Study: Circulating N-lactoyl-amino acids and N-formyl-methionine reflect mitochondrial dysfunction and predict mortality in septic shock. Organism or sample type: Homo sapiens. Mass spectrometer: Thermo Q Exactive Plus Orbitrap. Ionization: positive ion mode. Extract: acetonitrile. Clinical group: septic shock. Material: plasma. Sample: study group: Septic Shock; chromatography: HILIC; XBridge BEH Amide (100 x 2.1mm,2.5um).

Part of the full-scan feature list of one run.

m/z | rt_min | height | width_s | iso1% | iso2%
109.029 | 5.17 | 2.7e5 | 7 | - | -
334.093 | 5.17 | 2.6e5 | 5 | - | -
317.128 | 5.17 | 2.6e5 | 5 | - | -
169.080 | 5.17 | 2.6e5 | 7 | - | -
158.045 | 5.17 | 1.9e5 | 5 | - | -
299.063 | 5.17 | 1.9e5 | 13 | - | -
271.074 | 5.17 | 1.6e5 | 9 | - | -
392.166 | 5.17 | 1.6e5 | 9 | - | -
99.044 | 5.17 | 1.5e5 | 7 | - | -
163.035 | 5.17 | 1.5e5 | 5 | - | -
146.980 | 5.17 | 1.4e5 | 34 | - | -
177.033 | 5.17 | 1.4e5 | 6 | - | -
392.105 | 5.17 | 1.4e5 | 17 | - | -
490.174 | 5.17 | 1.4e5 | 7 | - | -
203.068 | 5.17 | 1.4e5 | 6 | - | -
479.202 | 5.17 | 1.3e5 | 13 | - | -
386.145 | 5.17 | 1.3e5 | 7 | - | -
150.086 | 5.17 | 1.2e5 | 7 | - | -
340.113 | 5.17 | 1.2e5 | 9 | - | -
293.086 | 5.17 | 1.2e5 | 6 | - | -
160.060 | 5.17 | 1.2e5 | 9 | - | -
137.079 | 5.17 | 1.0e5 | 8 | - | -
226.116 | 5.17 | 9.7e4 | 5 | - | -
180.539 | 5.17 | 9.4e4 | 8 | - | -
212.041 | 5.17 | 8.8e4 | 9 | - | -
176.953 | 5.17 | 8.3e4 | 6 | - | -
217.979 | 5.17 | 8.0e4 | 6 | - | -
203.075 | 5.17 | 5.2e4 | 5 | - | -
432.207 | 5.19 | 1.1e6 | 5 | - | -
458.202 | 5.19 | 7.0e5 | 5 | - | -
168.096 | 5.19 | 5.6e5 | 9 | - | -
463.157 | 5.19 | 5.5e5 | 5 | - | -
437.163 | 5.19 | 5.0e5 | 5 | - | -
120.081 | 5.19 | 4.4e5 | 10 | - | -
315.082 | 5.19 | 3.1e5 | 5 | - | -
203.040 | 5.19 | 2.7e5 | 7 | - | -
269.074 | 5.19 | 1.9e5 | 7 | - | -
160.025 | 5.19 | 1.9e5 | 9 | - | -
185.103 | 5.19 | 1.9e5 | 8 | - | -
371.215 | 5.19 | 1.9e5 | 5 | - | -
339.038 | 5.19 | 1.5e5 | 10 | - | -
201.160 | 5.19 | 1.4e5 | 9 | - | -
112.018 | 5.19 | 1.3e5 | 7 | - | -
415.132 | 5.19 | 1.2e5 | 9 | - | -
409.112 | 5.19 | 9.4e4 | 7 | - | -
178.071 | 5.19 | 8.9e4 | 7 | - | -
205.097 | 5.19 | 6.8e4 | 7 | - | -
257.074 | 5.20 | 1.2e6 | 5 | - | -
281.113 | 5.20 | 9.1e5 | 3 | - | -
254.088 | 5.20 | 6.7e5 | 7 | - | -
266.075 | 5.20 | 6.1e5 | 5 | - | -
86.060 | 5.20 | 5.6e5 | 12 | - | -
80.050 | 5.20 | 5.4e5 | 65 | - | -
244.093 | 5.20 | 4.7e5 | 5 | - | -
246.170 | 5.20 | 2.3e5 | 6 | - | -
281.164 | 5.20 | 1.8e5 | 5 | - | -
139.988 | 5.20 | 1.6e5 | 12 | - | -
102.055 | 5.20 | 1.4e5 | 41 | - | -
188.092 | 5.20 | 1.3e5 | 8 | - | -
408.180 | 5.20 | 7.7e4 | 13 | - | -
76.039 | 5.20 | 6.3e4 | 7 | - | -
100.039 | 5.20 | 5.0e4 | 14 | - | -
259.005 | 5.22 | 1.0e6 | 5 | - | -
179.049 | 5.22 | 7.5e5 | 5 | 11 | -
164.092 | 5.22 | 6.2e5 | 6 | - | -
680.370 | 5.22 | 5.3e5 | 5 | 28 | -
197.053 | 5.22 | 5.1e5 | 15 | - | -
80.948 | 5.22 | 3.3e5 | 12 | - | -
285.116 | 5.22 | 2.9e5 | 3 | - | -
231.093 | 5.22 | 1.3e5 | 5 | - | -
254.100 | 5.22 | 9.9e4 | 6 | - | -
203.027 | 5.22 | 9.5e4 | 8 | - | -
541.082 | 5.22 | 8.4e4 | 8 | - | -
306.106 | 5.22 | 8.3e4 | 11 | - | -
187.108 | 5.22 | 6.0e4 | 13 | - | -
268.052 | 5.24 | 1.4e6 | 5 | - | -
146.092 | 5.24 | 5.8e5 | 8 | - | -
276.070 | 5.24 | 3.7e5 | 6 | - | -
321.082 | 5.24 | 3.6e5 | 5 | - | -
85.040 | 5.24 | 2.3e5 | 101 | - | -
191.103 | 5.24 | 1.8e5 | 6 | - | -
430.162 | 5.24 | 1.8e5 | 12 | - | -
82.945 | 5.24 | 1.4e5 | 10 | - | -
127.032 | 5.24 | 1.3e5 | 5 | - | -
169.097 | 5.24 | 1.3e5 | 26 | - | -
428.123 | 5.24 | 1.1e5 | 7 | - | -
206.072 | 5.24 | 9.5e4 | 5 | - | -
219.048 | 5.24 | 6.2e4 | 5 | - | -
372.136 | 5.26 | 1.3e6 | 5 | - | -
155.043 | 5.26 | 9.1e5 | 8 | - | -
291.106 | 5.26 | 7.7e5 | 4 | - | -
127.050 | 5.26 | 7.2e5 | 5 | - | -
132.077 | 5.26 | 6.9e5 | 6 | - | -
413.141 | 5.26 | 6.4e5 | 5 | - | -
147.113 | 5.26 | 4.8e5 | 9 | - | -
205.119 | 5.26 | 3.7e5 | 7 | - | -
307.026 | 5.26 | 3.6e5 | 8 | - | -
388.181 | 5.26 | 3.3e5 | 4 | - | -
307.138 | 5.26 | 2.9e5 | 5 | - | -
208.089 | 5.26 | 2.8e5 | 9 | - | -
190.107 | 5.26 | 2.8e5 | 7 | - | -
183.038 | 5.26 | 2.4e5 | 5 | - | -
229.088 | 5.26 | 2.4e5 | 5 | - | -
271.092 | 5.26 | 2.4e5 | 6 | - | -
136.037 | 5.26 | 2.2e5 | 8 | - | -
187.144 | 5.26 | 1.7e5 | 13 | - | -
313.046 | 5.26 | 1.7e5 | 8 | - | -
81.045 | 5.26 | 1.5e5 | 20 | - | -
261.145 | 5.26 | 1.5e5 | 5 | - | -
175.119 | 5.26 | 1.3e5 | 25 | - | -
288.088 | 5.26 | 1.3e5 | 7 | - | -
208.118 | 5.26 | 1.2e5 | 5 | - | -
306.030 | 5.26 | 9.9e4 | 8 | - | -
255.108 | 5.26 | 8.3e4 | 8 | - | -
402.127 | 5.26 | 8.0e4 | 5 | - | -
97.040 | 5.26 | 6.7e4 | 16 | - | -
151.087 | 5.26 | 6.2e4 | 8 | - | -
169.036 | 5.28 | 1.4e6 | 5 | - | -
246.091 | 5.28 | 1.2e6 | 5 | - | -
249.085 | 5.28 | 6.3e5 | 5 | - | -
359.112 | 5.28 | 5.9e5 | 5 | - | -
334.139 | 5.28 | 4.5e5 | 5 | - | -
318.095 | 5.28 | 3.6e5 | 5 | - | -
381.028 | 5.28 | 3.1e5 | 5 | - | -
211.119 | 5.28 | 2.9e5 | 5 | - | -
597.273 | 5.28 | 2.5e5 | 4 | - | -
324.115 | 5.28 | 2.4e5 | 5 | - | -
156.077 | 5.28 | 2.3e5 | 16 | - | -
301.176 | 5.28 | 2.2e5 | 6 | - | -
213.123 | 5.28 | 2.1e5 | 6 | - | -
406.141 | 5.28 | 2.0e5 | 7 | - | -
227.103 | 5.28 | 1.8e5 | 14 | - | -
139.098 | 5.28 | 1.2e5 | 7 | - | -
73.076 | 5.28 | 5.7e4 | 8 | - | -
205.086 | 5.28 | 5.6e4 | 9 | - | -
417.198 | 5.30 | 1.3e6 | 6 | 21 | -
134.081 | 5.30 | 6.5e5 | 13 | - | -
213.000 | 5.30 | 5.8e5 | 7 | - | -
285.119 | 5.30 | 5.0e5 | 5 | - | -
346.222 | 5.30 | 4.3e5 | 6 | - | -
170.092 | 5.30 | 3.3e5 | 14 | - | -
245.161 | 5.30 | 3.2e5 | 7 | - | -
120.066 | 5.30 | 3.2e5 | 8 | - | -
564.222 | 5.30 | 3.0e5 | 5 | - | -
396.039 | 5.30 | 2.7e5 | 5 | - | -
520.233 | 5.30 | 2.6e5 | 6 | - | -
267.120 | 5.30 | 2.6e5 | 6 | - | -
267.109 | 5.30 | 2.4e5 | 4 | - | -
403.010 | 5.30 | 2.3e5 | 5 | - | -
227.139 | 5.30 | 2.1e5 | 7 | - | -
228.098 | 5.30 | 1.0e5 | 5 | - | -
255.145 | 5.30 | 1.0e5 | 5 | - | -
570.242 | 5.30 | 9.7e4 | 5 | - | -
194.102 | 5.30 | 8.8e4 | 19 | - | -
224.095 | 5.30 | 8.5e4 | 18 | - | -
124.039 | 5.30 | 4.6e4 | 11 | - | -
114.092 | 5.32 | 9.7e5 | 12 | 6 | -
233.063 | 5.32 | 9.5e5 | 6 | - | -
202.069 | 5.32 | 8.6e5 | 8 | - | -
553.247 | 5.32 | 7.4e5 | 5 | - | -
195.038 | 5.32 | 4.1e5 | 4 | - | -
359.124 | 5.32 | 3.2e5 | 9 | - | -
226.155 | 5.32 | 3.0e5 | 7 | - | -
100.076 | 5.32 | 2.6e5 | 15 | - | -
215.139 | 5.32 | 2.6e5 | 16 | - | -
75.055 | 5.32 | 2.5e5 | 13 | - | -
178.107 | 5.32 | 1.6e5 | 6 | - | -
265.105 | 5.32 | 1.6e5 | 5 | - | -
267.132 | 5.32 | 1.6e5 | 6 | - | -
349.073 | 5.32 | 1.3e5 | 6 | - | -
386.124 | 5.32 | 1.1e5 | 8 | - | -
98.071 | 5.32 | 7.7e4 | 12 | - | -
119.073 | 5.34 | 1.4e6 | 5 | - | -
117.066 | 5.34 | 1.1e6 | 5 | 7 | -
317.056 | 5.34 | 6.1e5 | 21 | - | -
194.118 | 5.34 | 5.7e5 | 26 | 13 | -
161.092 | 5.34 | 5.0e5 | 5 | - | -
93.065 | 5.34 | 4.7e5 | 5 | - | -
88.076 | 5.34 | 4.6e5 | 13 | - | -
344.207 | 5.34 | 3.2e5 | 6 | - | -
128.954 | 5.34 | 2.9e5 | 6 | - | -
247.129 | 5.34 | 2.2e5 | 5 | - | -
159.077 | 5.34 | 2.0e5 | 5 | - | -
125.071 | 5.34 | 1.6e5 | 26 | - | -
139.049 | 5.34 | 1.2e5 | 11 | - | -
104.992 | 5.34 | 1.1e5 | 8 | - | -
89.071 | 5.34 | 5.9e4 | 12 | - | -
243.134 | 5.34 | 5.1e4 | 11 | - | -
268.052 | 5.36 | 6.4e5 | 5 | - | -
160.097 | 5.36 | 5.7e5 | 6 | - | -
218.043 | 5.36 | 3.3e5 | 4 | - | -
279.048 | 5.36 | 2.9e5 | 5 | - | -
375.098 | 5.36 | 2.7e5 | 5 | - | -
230.186 | 5.36 | 2.7e5 | 8 | - | -
227.045 | 5.36 | 1.9e5 | 6 | - | -
249.037 | 5.36 | 1.3e5 | 5 | - | -
103.037 | 5.36 | 7.7e4 | 6 | - | -
228.974 | 5.36 | 7.1e4 | 5 | - | -
87.046 | 5.36 | 6.4e4 | 16 | - | -
76.076 | 5.36 | 6.4e4 | 7 | - | -
